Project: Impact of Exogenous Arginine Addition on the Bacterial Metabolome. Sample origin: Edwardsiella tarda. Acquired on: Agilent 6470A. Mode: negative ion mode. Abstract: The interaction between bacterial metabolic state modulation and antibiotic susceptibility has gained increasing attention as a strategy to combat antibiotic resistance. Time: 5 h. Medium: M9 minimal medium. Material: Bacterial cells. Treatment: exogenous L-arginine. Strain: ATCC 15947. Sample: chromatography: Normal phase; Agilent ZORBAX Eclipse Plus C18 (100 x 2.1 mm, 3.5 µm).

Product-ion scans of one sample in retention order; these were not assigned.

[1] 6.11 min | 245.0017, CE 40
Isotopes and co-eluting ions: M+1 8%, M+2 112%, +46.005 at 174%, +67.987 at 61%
dominant (> 70 %) at m/z 204.989.
major (30–70 %) at m/z 178.992; 216.989; 224.995; 245.004.
minor (10–30 %) at m/z 128.995; 154.992; 156.990; 176.996; 185.001; 205.008.
trace (≤ 10 %) at m/z 140.994; 164.995; 180.988; 184.984; 194.987; 197.002; 199.133.

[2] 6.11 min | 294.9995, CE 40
dominant (> 70 %) at m/z 230.985; 254.984.
major (30–70 %) at m/z 206.987; 274.990; 295.003.
minor (10–30 %) at m/z 68.994; 92.995; 140.995; 158.977; 178.992; 180.989; 214.992; 218.981; 226.992; 228.988; 234.981; 235.005; 266.986.

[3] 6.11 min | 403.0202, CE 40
dominant (> 70 %) at m/z 403.015.
major (30–70 %) at m/z 92.995; 115.920; 130.943; 190.992; 210.998; 218.986; 228.989; 238.992; 259.003; 266.987; 278.987; 298.992; 322.994; 342.986; 362.987; 382.991.
minor (10–30 %) at m/z 302.990.

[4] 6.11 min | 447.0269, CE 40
dominant (> 70 %) at m/z 174.955.
major (30–70 %) at m/z 146.960; 214.992; 234.999; 242.943; 242.986; 262.993; 283.001; 303.010.
minor (10–30 %) at m/z 135.030; 178.992; 197.003; 228.988; 255.006; 323.012; 343.020; 406.995; 427.008.

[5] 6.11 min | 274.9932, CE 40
dominant (> 70 %) at m/z 131.049; 254.984.
major (30–70 %) at m/z 207.066; 274.992.
minor (10–30 %) at m/z 68.994; 92.994; 140.995; 158.986; 178.992; 206.897; 206.987; 214.992; 226.993; 234.979; 234.998.
trace (≤ 10 %) at m/z 138.909; 142.991; 208.984.

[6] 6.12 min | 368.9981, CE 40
dominant (> 70 %) at m/z 216.989; 244.983; 264.990.
major (30–70 %) at m/z 178.992; 205.007; 225.015; 284.997; 328.987; 348.988.
minor (10–30 %) at m/z 185.001; 220.959; 236.994; 240.987; 245.020; 252.987; 268.980; 280.980; 288.987.

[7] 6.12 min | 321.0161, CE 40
dominant (> 70 %) at m/z 240.989.
major (30–70 %) at m/z 116.927; 216.989; 236.994; 252.988; 260.998; 281.010; 300.992.
minor (10–30 %) at m/z 92.994; 166.992; 194.986; 197.002; 204.989; 212.996; 214.992; 232.981; 254.984; 280.985.

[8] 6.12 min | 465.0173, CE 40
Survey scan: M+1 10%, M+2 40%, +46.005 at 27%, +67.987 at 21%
dominant (> 70 %) at m/z 252.988; 267.233; 296.267; 300.991; 320.996.
major (30–70 %) at m/z 272.994; 280.984; 341.003.
minor (10–30 %) at m/z 90.932; 202.993; 214.992; 235.000; 240.989; 268.984; 295.265; 361.010; 425.002; 444.996.

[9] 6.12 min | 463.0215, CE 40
dominant (> 70 %) at m/z 295.264.
minor (10–30 %) at m/z 214.992; 234.999; 250.993; 255.005; 290.986.
trace (≤ 10 %) at m/z 102.947; 202.991; 238.990; 252.987; 268.984; 270.999; 275.012; 278.988; 298.994; 326.989; 338.985; 442.996.

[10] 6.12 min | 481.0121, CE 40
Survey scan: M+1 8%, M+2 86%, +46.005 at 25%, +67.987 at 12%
dominant (> 70 %) at m/z 240.989; 272.996; 481.018.
major (30–70 %) at m/z 68.995; 78.958; 94.994; 190.993; 202.991; 252.990; 257.003; 265.180; 268.985; 283.191; 292.998; 316.982; 336.994; 356.990; 461.014.

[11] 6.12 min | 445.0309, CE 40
dominant (> 70 %) at m/z 219.094; 252.986; 300.985.
major (30–70 %) at m/z 112.984; 152.995; 197.003; 212.995; 214.993; 219.068; 228.989; 233.002; 240.988; 272.995; 276.990; 280.985; 288.989; 320.999; 404.994.

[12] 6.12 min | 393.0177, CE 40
dominant (> 70 %) at m/z 240.988; 264.987; 372.995.
major (30–70 %) at m/z 200.997; 218.986; 221.002; 228.990; 248.998; 256.984; 266.988; 268.984; 276.990; 288.990; 292.987; 304.988; 312.991; 332.995; 352.993.

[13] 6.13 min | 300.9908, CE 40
dominant (> 70 %) at m/z 240.988; 300.992.
major (30–70 %) at m/z 232.983; 261.001; 280.985.
minor (10–30 %) at m/z 81.952; 116.994; 132.990; 166.992; 194.987; 197.002; 204.989; 212.996; 214.993; 216.989; 252.989; 260.977; 281.005.

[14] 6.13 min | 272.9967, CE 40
dominant (> 70 %) at m/z 232.983; 252.988; 272.995.
major (30–70 %) at m/z 116.995; 166.992; 204.988.
minor (10–30 %) at m/z 92.995; 128.995; 140.995; 164.995; 169.008; 185.002; 186.997; 205.008; 212.997; 216.989; 233.003; 244.982.

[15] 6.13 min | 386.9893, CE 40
dominant (> 70 %) at m/z 202.992; 222.998; 243.006.
major (30–70 %) at m/z 216.989; 263.013; 282.981; 283.017.
minor (10–30 %) at m/z 238.992; 240.988; 254.985; 286.994; 302.988; 306.985; 306.999; 326.993; 347.000; 366.987; 367.016.

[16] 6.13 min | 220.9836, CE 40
dominant (> 70 %) at m/z 154.991; 220.983.
major (30–70 %) at m/z 103.919.
minor (10–30 %) at m/z 87.924; 104.994; 152.995; 180.990; 192.989; 200.996.
trace (≤ 10 %) at m/z 78.958; 88.968; 116.994; 132.958; 137.001; 170.987; 173.001; 177.091; 193.086.

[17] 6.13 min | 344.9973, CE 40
dominant (> 70 %) at m/z 256.982; 264.988; 304.986; 324.989.
major (30–70 %) at m/z 190.992; 200.997; 228.988; 276.989; 284.980; 285.001.
minor (10–30 %) at m/z 152.995; 173.001; 192.988; 216.989; 218.986; 221.003; 240.989; 296.996.

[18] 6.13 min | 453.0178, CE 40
dominant (> 70 %) at m/z 112.984.
major (30–70 %) at m/z 248.961.
minor (10–30 %) at m/z 180.972; 218.931; 240.987; 285.209; 288.991.
trace (≤ 10 %) at m/z 68.994; 116.994; 152.995; 222.999; 248.992; 250.997; 268.985; 304.983; 308.997; 324.990; 328.997.

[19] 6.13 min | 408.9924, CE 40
dominant (> 70 %) at m/z 300.988; 304.984; 328.981; 388.991.
major (30–70 %) at m/z 92.994; 214.992; 216.990; 224.997; 236.995; 245.003; 252.987; 264.987; 265.015; 280.986; 308.979; 324.991; 348.993; 368.987.

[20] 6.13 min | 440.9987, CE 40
dominant (> 70 %) at m/z 441.000.
major (30–70 %) at m/z 221.225; 240.990; 266.987; 316.981; 420.991.
minor (10–30 %) at m/z 174.955; 202.993; 228.989; 233.003; 248.996; 257.003; 268.983; 292.985; 304.915; 336.989; 380.992; 400.995.

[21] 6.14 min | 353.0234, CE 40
dominant (> 70 %) at m/z 228.988; 248.995.
major (30–70 %) at m/z 96.959; 102.948; 146.938; 178.992; 216.989; 252.990; 264.988; 266.985; 269.004; 273.000; 292.987; 312.991; 332.988; 353.025.
minor (10–30 %) at m/z 92.995; 140.995.

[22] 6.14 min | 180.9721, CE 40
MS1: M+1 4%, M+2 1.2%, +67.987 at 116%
dominant (> 70 %) at m/z 112.984.
minor (10–30 %) at m/z 161.001.
trace (≤ 10 %) at m/z 68.994; 84.989; 92.919; 92.994; 94.993; 104.994; 108.989; 113.009; 116.995; 130.991; 132.990; 136.909; 136.982; 140.995; 152.995; 160.985.

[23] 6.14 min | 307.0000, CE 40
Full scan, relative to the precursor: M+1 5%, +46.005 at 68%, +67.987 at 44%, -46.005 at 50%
dominant (> 70 %) at m/z 266.985.
major (30–70 %) at m/z 216.989; 286.991.
minor (10–30 %) at m/z 92.994; 102.955; 154.992; 190.992; 218.987; 226.992; 238.992; 247.002.
trace (≤ 10 %) at m/z 116.994; 152.996; 173.002; 202.993; 206.987; 222.999; 240.989.

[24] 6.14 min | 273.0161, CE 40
dominant (> 70 %) at m/z 232.982; 252.988.
major (30–70 %) at m/z 116.995; 166.992; 204.988.
minor (10–30 %) at m/z 128.994; 140.994; 164.995; 169.007; 185.000; 186.998; 205.008; 212.997; 216.989; 224.996; 233.003.
trace (≤ 10 %) at m/z 92.994; 182.987.

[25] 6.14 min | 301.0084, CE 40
dominant (> 70 %) at m/z 240.988.
major (30–70 %) at m/z 232.982; 252.988; 261.000; 280.984; 281.005.
minor (10–30 %) at m/z 81.952; 116.994; 132.989; 166.992; 194.987; 197.002; 204.989; 212.996; 214.993; 216.989; 218.943; 260.977.

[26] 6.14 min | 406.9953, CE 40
dominant (> 70 %) at m/z 152.995; 386.993.
major (30–70 %) at m/z 92.995; 190.992; 210.999; 214.992; 216.989; 238.993; 240.990; 242.986; 250.993; 252.989; 278.988; 282.982; 298.995; 326.991; 346.985; 366.987.

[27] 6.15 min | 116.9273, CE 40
dominant (> 70 %) at m/z 116.928.
minor (10–30 %) at m/z 99.925.
trace (≤ 10 %) at m/z 100.925.

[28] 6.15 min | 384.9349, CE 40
dominant (> 70 %) at m/z 112.984.
major (30–70 %) at m/z 240.988.
minor (10–30 %) at m/z 180.973; 248.960; 260.996; 278.986; 281.004; 324.989; 344.982; 364.995.
trace (≤ 10 %) at m/z 92.994; 190.992; 216.990; 219.982; 221.004; 236.995; 276.988; 304.987.

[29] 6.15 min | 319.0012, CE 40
dominant (> 70 %) at m/z 278.984; 298.993.
major (30–70 %) at m/z 170.987; 214.993; 232.984.
minor (10–30 %) at m/z 92.995; 116.995; 166.992; 190.993; 194.987; 202.992; 204.989; 218.987; 230.985; 234.999; 238.993; 250.992; 259.002.

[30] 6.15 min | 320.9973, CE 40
dominant (> 70 %) at m/z 240.989; 320.995.
major (30–70 %) at m/z 116.927; 216.989; 236.995; 252.987; 260.998; 280.984; 281.003; 300.986.
minor (10–30 %) at m/z 92.994; 166.992; 194.987; 204.989; 212.996; 214.993; 232.980; 254.985.

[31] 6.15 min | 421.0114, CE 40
dominant (> 70 %) at m/z 152.995; 228.988; 253.217; 256.980; 296.995; 400.998.
major (30–70 %) at m/z 78.958; 102.948; 216.989; 218.872; 218.900; 248.996; 264.990; 266.987; 276.986; 292.985; 340.983; 380.994.

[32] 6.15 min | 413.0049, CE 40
dominant (> 70 %) at m/z 413.003.
major (30–70 %) at m/z 219.041; 240.989; 268.980; 288.988; 392.995.
minor (10–30 %) at m/z 185.001; 200.997; 205.008; 216.990; 218.987; 228.990; 238.993; 264.991; 308.998; 329.005; 352.988; 372.990.

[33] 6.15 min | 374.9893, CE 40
dominant (> 70 %) at m/z 102.956; 178.993; 314.982; 334.982; 354.988.
major (30–70 %) at m/z 92.994; 112.984; 202.992; 204.988; 218.987; 226.993; 238.993; 240.988; 266.988; 268.982; 274.993; 306.983; 326.990.

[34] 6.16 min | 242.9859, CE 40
dominant (> 70 %) at m/z 242.985.
major (30–70 %) at m/z 146.960; 174.955.
minor (10–30 %) at m/z 92.995; 194.987; 202.991; 222.998.
trace (≤ 10 %) at m/z 116.994; 118.965; 128.994; 156.990; 166.992; 182.986; 183.005; 203.012; 211.134; 214.993; 222.980.

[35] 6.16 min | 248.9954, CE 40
dominant (> 70 %) at m/z 112.984.
major (30–70 %) at m/z 228.988; 248.998.
trace (≤ 10 %) at m/z 92.994; 108.989; 116.995; 118.992; 140.994; 154.992; 161.001; 168.989; 178.992; 180.973; 182.987; 188.996; 198.999; 200.996; 209.004.

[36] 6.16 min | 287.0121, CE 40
dominant (> 70 %) at m/z 266.984.
major (30–70 %) at m/z 216.989; 226.992; 247.001.
minor (10–30 %) at m/z 116.994; 154.992; 178.992; 192.989; 206.987; 218.986.
trace (≤ 10 %) at m/z 140.994; 182.987; 190.992; 198.997; 202.992; 220.984; 238.992; 242.985.

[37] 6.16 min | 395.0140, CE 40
dominant (> 70 %) at m/z 102.947; 146.937; 190.928; 202.993; 240.988; 250.993; 268.983; 270.999; 314.983; 334.982; 374.987.
major (30–70 %) at m/z 218.987; 221.229; 222.998; 230.986; 286.994; 306.976; 354.987.

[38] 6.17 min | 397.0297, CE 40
dominant (> 70 %) at m/z 90.932; 192.928; 212.997; 233.003; 240.988; 268.980; 290.983; 316.987; 356.986; 376.995.
major (30–70 %) at m/z 146.922; 178.992; 185.001; 205.008; 252.988; 253.015; 288.986; 336.990.

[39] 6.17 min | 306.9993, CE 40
dominant (> 70 %) at m/z 266.985.
major (30–70 %) at m/z 216.989; 286.991.
minor (10–30 %) at m/z 102.956; 190.992; 218.987; 226.992; 238.992; 247.003; 307.002.
trace (≤ 10 %) at m/z 92.994; 116.994; 152.996; 154.991; 202.992; 219.763; 240.989; 242.983.

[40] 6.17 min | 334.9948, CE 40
dominant (> 70 %) at m/z 314.984; 334.992.
major (30–70 %) at m/z 190.992; 210.998; 228.988; 266.984; 294.983.
minor (10–30 %) at m/z 115.920; 116.995; 130.943; 178.992; 204.989; 216.988; 226.992; 231.007; 244.983; 254.989; 274.992.

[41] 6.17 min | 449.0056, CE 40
dominant (> 70 %) at m/z 264.986; 449.005.
major (30–70 %) at m/z 240.989; 256.984; 260.996; 284.994; 305.001; 324.998; 408.997; 429.006.
minor (10–30 %) at m/z 92.995; 178.992; 188.997; 190.992; 218.987; 228.989; 278.985; 388.984.

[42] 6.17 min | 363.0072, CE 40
dominant (> 70 %) at m/z 302.984.
major (30–70 %) at m/z 158.977; 190.991; 218.987; 228.988; 238.993; 256.983; 258.999; 266.984; 322.992; 342.992.
minor (10–30 %) at m/z 210.999; 214.993; 226.992; 262.993; 274.994; 294.982; 314.988.

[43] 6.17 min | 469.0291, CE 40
dominant (> 70 %) at m/z 264.988; 284.996.
major (30–70 %) at m/z 78.958; 305.001; 325.008.
minor (10–30 %) at m/z 96.969; 110.984; 112.985; 174.955; 216.988; 228.989; 266.987; 276.989; 278.987; 283.191; 345.014; 389.000; 449.004.

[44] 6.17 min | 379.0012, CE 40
dominant (> 70 %) at m/z 174.955.
major (30–70 %) at m/z 146.960; 290.985; 318.985; 338.984; 378.998.
minor (10–30 %) at m/z 202.992; 214.996; 215.010; 234.999; 242.944; 250.992; 252.988; 278.989; 298.994; 358.990.
trace (≤ 10 %) at m/z 226.993; 271.000.

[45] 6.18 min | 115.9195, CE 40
dominant (> 70 %) at m/z 115.920.
major (30–70 %) at m/z 99.925.
trace (≤ 10 %) at m/z 100.925.

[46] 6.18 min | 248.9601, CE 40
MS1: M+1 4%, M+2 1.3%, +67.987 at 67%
dominant (> 70 %) at m/z 112.984.
major (30–70 %) at m/z 228.988.
trace (≤ 10 %) at m/z 68.995; 92.994; 108.989; 116.994; 140.995; 154.991; 161.001; 168.990; 178.992; 180.973; 180.990; 182.987; 188.996; 198.998; 200.997; 209.003.

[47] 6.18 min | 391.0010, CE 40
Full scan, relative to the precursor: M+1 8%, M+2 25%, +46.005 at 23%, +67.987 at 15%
dominant (> 70 %) at m/z 266.986.
major (30–70 %) at m/z 216.989; 286.991.
minor (10–30 %) at m/z 302.983; 307.000; 330.977; 350.985; 370.997; 391.004.
trace (≤ 10 %) at m/z 116.994; 178.992; 214.993; 226.992; 242.987; 262.991; 264.988; 290.988; 310.993.

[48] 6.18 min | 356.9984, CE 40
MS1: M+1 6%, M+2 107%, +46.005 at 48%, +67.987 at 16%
dominant (> 70 %) at m/z 316.981; 356.997.
major (30–70 %) at m/z 92.995; 204.989; 240.989; 268.983; 276.988; 336.988.
minor (10–30 %) at m/z 68.994; 94.994; 116.994; 154.992; 202.991; 232.983; 252.987; 266.986; 288.988; 296.996.

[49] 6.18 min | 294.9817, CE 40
dominant (> 70 %) at m/z 230.985; 254.984.
major (30–70 %) at m/z 274.990; 294.981.
minor (10–30 %) at m/z 68.994; 140.995; 158.977; 178.992; 206.987; 214.992; 216.989; 226.992; 228.160; 228.989; 234.980; 234.999; 250.141; 266.985.

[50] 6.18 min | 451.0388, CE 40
dominant (> 70 %) at m/z 246.998; 306.981.
major (30–70 %) at m/z 219.197; 226.992; 240.988; 267.006; 278.985; 287.014; 307.018; 326.984; 341.984; 346.992.
minor (10–30 %) at m/z 190.992; 216.988; 238.992; 327.024; 410.999; 431.002.

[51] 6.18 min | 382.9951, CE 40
dominant (> 70 %) at m/z 238.993; 382.997.
major (30–70 %) at m/z 190.992; 210.999; 218.987; 228.988; 256.983; 258.999; 279.014; 302.984; 322.992; 342.988; 362.997.
minor (10–30 %) at m/z 231.005; 266.983; 274.993; 299.012; 314.985.

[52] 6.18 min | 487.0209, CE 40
dominant (> 70 %) at m/z 302.985.
major (30–70 %) at m/z 218.862; 322.991; 342.998; 363.005; 487.014.
minor (10–30 %) at m/z 178.993; 216.990; 228.989; 234.999; 242.985; 246.999; 252.989; 272.997; 383.013; 406.994; 447.000; 467.000.

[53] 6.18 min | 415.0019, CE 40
dominant (> 70 %) at m/z 250.993; 414.999.
major (30–70 %) at m/z 202.992; 222.998; 230.986; 240.988; 271.000; 291.006; 311.017; 354.983; 374.996; 394.996.
minor (10–30 %) at m/z 268.983; 286.994; 306.977; 314.989; 326.988; 334.981.

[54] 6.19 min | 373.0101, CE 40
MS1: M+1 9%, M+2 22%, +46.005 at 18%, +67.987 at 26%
dominant (> 70 %) at m/z 228.989; 248.995.
major (30–70 %) at m/z 269.003.
minor (10–30 %) at m/z 178.992; 216.989; 264.988; 266.985; 289.010; 292.981; 312.989; 332.997; 352.986.
trace (≤ 10 %) at m/z 198.999; 206.987; 226.993; 240.989; 242.986; 284.997.

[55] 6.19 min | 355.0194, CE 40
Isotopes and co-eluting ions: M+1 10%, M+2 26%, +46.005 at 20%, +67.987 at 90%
dominant (> 70 %) at m/z 190.992; 210.998; 231.005.
major (30–70 %) at m/z 204.989; 228.988; 251.013; 266.983; 274.993; 314.990; 334.992.
minor (10–30 %) at m/z 154.992; 218.998; 226.992; 247.001; 270.981; 271.014; 294.981; 295.002.

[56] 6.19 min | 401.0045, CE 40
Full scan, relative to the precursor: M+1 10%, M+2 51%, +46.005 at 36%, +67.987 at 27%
dominant (> 70 %) at m/z 228.988; 256.984; 276.990; 296.996.
major (30–70 %) at m/z 190.992; 217.008; 237.014; 248.994; 317.005; 340.980; 380.992.
minor (10–30 %) at m/z 178.992; 197.002; 257.020; 264.993; 292.987; 300.987; 360.986.

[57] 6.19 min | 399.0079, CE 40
dominant (> 70 %) at m/z 399.003.
major (30–70 %) at m/z 178.992; 210.999; 214.992; 226.992; 228.988; 235.001; 255.009; 266.983; 290.983; 318.977; 338.984; 358.994; 378.998.
minor (10–30 %) at m/z 190.992; 231.005; 250.993; 252.988.

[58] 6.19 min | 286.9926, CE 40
dominant (> 70 %) at m/z 266.984.
major (30–70 %) at m/z 216.989; 286.991.
minor (10–30 %) at m/z 178.992; 192.989; 206.987; 218.987; 226.992; 247.000.
trace (≤ 10 %) at m/z 116.994; 140.995; 154.991; 176.995; 190.992; 198.998; 220.983; 238.992; 242.984.

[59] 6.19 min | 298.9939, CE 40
dominant (> 70 %) at m/z 79.956.
major (30–70 %) at m/z 98.955; 278.983; 298.992.
minor (10–30 %) at m/z 190.992; 218.987; 238.993; 259.002; 282.995.
trace (≤ 10 %) at m/z 92.994; 116.995; 150.988; 166.992; 202.992; 214.993; 230.984; 232.983; 250.993.

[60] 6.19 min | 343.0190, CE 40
dominant (> 70 %) at m/z 206.897; 302.989; 322.992.
major (30–70 %) at m/z 68.995; 92.994; 146.986; 190.991; 192.989; 214.992; 216.988; 228.990; 235.000; 242.986; 256.983; 262.994; 274.885; 283.004.
minor (10–30 %) at m/z 138.909.
